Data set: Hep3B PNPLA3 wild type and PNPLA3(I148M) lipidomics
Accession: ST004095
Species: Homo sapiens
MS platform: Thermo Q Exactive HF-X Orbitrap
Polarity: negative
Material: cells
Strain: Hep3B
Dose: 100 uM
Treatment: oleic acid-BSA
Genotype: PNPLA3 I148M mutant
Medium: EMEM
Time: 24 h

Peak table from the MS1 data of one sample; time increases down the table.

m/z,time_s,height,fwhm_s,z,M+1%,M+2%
811.583,629,2.5e5,13,1,50,-
701.584,629,2.5e5,14,1,66,-
903.492,629,2.2e5,9,1,57,-
785.517,629,1.8e5,8,-,-,-
728.603,629,1.2e5,9,-,-,-
236.105,629,1.2e5,6,-,-,-
1571.058,629,9.4e4,7,-,-,-
207.088,629,7.8e4,23,-,-,-
858.507,629,7.5e4,9,-,-,-
773.128,630,1.9e5,9,3,140,-
767.302,630,1.6e5,8,-,-,-
779.843,630,1.6e5,7,-,-,-
743.594,630,1.5e5,19,-,-,-
774.132,630,1.1e5,8,-,-,-
397.369,631,1.3e5,41,-,-,-
897.550,632,1.8e5,10,-,-,-
773.921,632,1.8e5,11,-,-,-
1545.091,632,1.7e5,4,-,-,-
747.177,633,3.3e5,8,-,-,-
945.510,633,1.6e5,12,-,-,-
1586.107,633,1.4e5,10,-,-,-
1518.120,634,3.4e5,11,1,98,57
764.555,634,2.6e5,11,1,50,-
700.492,634,1.6e5,6,-,-,-
214.491,635,3.1e5,7,-,-,-
753.556,635,3.0e5,8,-,-,-
742.634,635,2.2e5,12,-,-,-
1802.418,635,1.5e5,3,-,-,-
820.570,635,1.5e5,10,-,-,-
302.828,635,1.0e5,14,-,-,-
747.213,636,2.9e5,6,1,45,-
754.576,636,1.7e5,8,-,-,-
1587.106,636,1.3e5,10,-,-,-
535.492,636,1.1e5,8,-,-,-
737.537,636,2.7e5,16,1,53,-
808.534,636,2.5e5,5,-,-,-
861.545,636,2.1e5,10,-,-,-
831.528,636,1.8e5,9,-,-,-
732.625,636,1.7e5,16,-,-,-
741.583,637,1.3e5,7,-,-,-
833.602,637,8.8e4,4,-,-,-
534.489,638,2.4e5,10,-,-,-
280.983,638,6.5e4,5,-,-,-
570.465,639,1.1e5,5,-,-,-
748.961,639,8.9e4,5,-,-,-
236.105,639,7.6e4,7,-,-,-
688.496,639,7.3e4,4,-,-,-
951.527,640,1.4e5,14,-,-,-
1554.129,640,1.1e5,10,-,-,-
1013.498,640,7.9e4,5,-,-,-
482.336,640,7.7e4,6,-,-,-
795.588,641,1.1e5,4,1,74,-
1025.254,641,7.7e4,10,-,-,-
597.486,642,1.4e5,5,-,-,-
212.881,642,5.7e4,11,-,-,-
344.979,642,4.7e4,4,-,-,-
815.649,643,2.8e5,12,1,67,-
843.592,643,1.4e5,10,-,-,-
982.564,643,1.2e5,5,1,67,-
474.286,643,1.0e5,12,-,-,-
285.207,643,6.9e4,9,-,-,-
816.605,643,5.5e4,4,-,-,-
383.353,643,4.7e4,5,-,-,-
918.549,644,1.8e5,13,1,67,-
977.767,644,1.6e5,5,1,51,-
849.566,644,1.5e5,4,-,-,-
1553.125,644,1.3e5,9,-,-,-
267.010,644,1.3e5,8,-,-,-
1485.203,644,1.1e5,10,-,-,-
743.634,644,9.8e4,12,-,-,-
204.041,644,9.3e4,7,-,-,-
761.605,644,7.4e4,9,-,-,-
421.226,644,6.8e4,9,-,-,-
842.526,644,6.2e4,6,-,-,-
737.501,644,5.8e4,9,-,-,-
484.445,644,5.3e4,6,-,-,-
733.502,645,3.5e5,6,1,41,-
479.351,645,2.2e5,9,-,-,-
735.581,645,2.0e5,11,1,60,-
914.576,645,1.9e5,6,1,56,-
796.515,645,1.7e5,9,-,-,-
329.233,645,1.4e5,11,-,-,-
831.647,645,1.3e5,13,-,-,-
859.534,645,1.3e5,12,-,-,-
579.313,645,1.2e5,7,-,-,-
384.935,645,9.0e4,7,-,-,-
519.347,645,8.8e4,6,-,-,-
210.884,645,8.5e4,13,-,-,-
1555.134,645,7.8e4,7,-,-,-
511.473,645,7.3e4,7,-,-,-
730.581,645,7.0e4,9,-,-,-
795.519,645,6.5e4,5,-,-,-
365.342,645,3.2e5,6,1,23,-
531.350,645,2.6e5,7,1,45,-
511.326,645,2.5e5,5,1,43,-
1070.685,645,1.9e5,11,1,52,-
297.153,645,1.6e5,10,-,-,-
339.200,645,1.6e5,9,-,-,-
206.972,645,1.4e5,22,-,-,-
242.176,645,1.3e5,10,-,-,-
